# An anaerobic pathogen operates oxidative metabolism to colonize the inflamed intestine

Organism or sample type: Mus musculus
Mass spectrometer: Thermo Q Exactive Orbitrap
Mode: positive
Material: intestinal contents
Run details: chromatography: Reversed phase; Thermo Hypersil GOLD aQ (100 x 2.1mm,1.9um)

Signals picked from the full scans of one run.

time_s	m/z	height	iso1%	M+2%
673	118.0862	2.1e6	-	-
673	260.1494	1.7e6	13	-
676	349.2585	1.9e6	19	2
676	434.1811	1.1e6	24	3
677	613.2826	8.6e5	29	7
677	287.0551	2.6e6	16	-
679	612.3718	4.6e6	68	-
679	637.8666	1.3e6	70	-
679	722.7405	1.1e6	115	-
680	74.0964	1.0e6	-	-
681	442.1644	2.3e6	21	3
681	533.3257	2.2e6	33	4
682	464.1464	9.0e5	19	5
682	643.2931	9.9e5	27	6
683	83.0609	1.1e6	-	-
683	74.0964	1.0e6	-	-
684	74.0964	1.1e6	-	-
685	403.1025	8.4e5	22	3
686	441.2022	2.4e6	26	4
689	319.1653	1.1e6	20	-
689	83.0609	1.1e6	-	-
690	118.0862	2.0e6	-	-
691	83.0609	1.1e6	-	-
692	118.0862	2.0e6	-	-
694	349.2584	4.0e6	19	-
695	596.2560	3.3e6	26	-
695	919.4199	1.5e6	61	-
696	616.2802	2.5e6	-	-
696	618.2377	2.5e6	-	-
696	927.9332	1.8e6	108	-
696	944.9598	1.6e6	99	-
696	516.2992	9.9e5	33	-
696	85.0846	9.0e5	-	-
696	498.2885	5.9e6	30	5
696	650.7240	2.6e6	11	-
696	83.0609	1.5e6	-	-
696	919.9214	1.4e6	-	-
696	615.2783	7.0e6	-	-
697	650.3898	2.4e6	-	-
697	651.0584	1.6e6	-	-
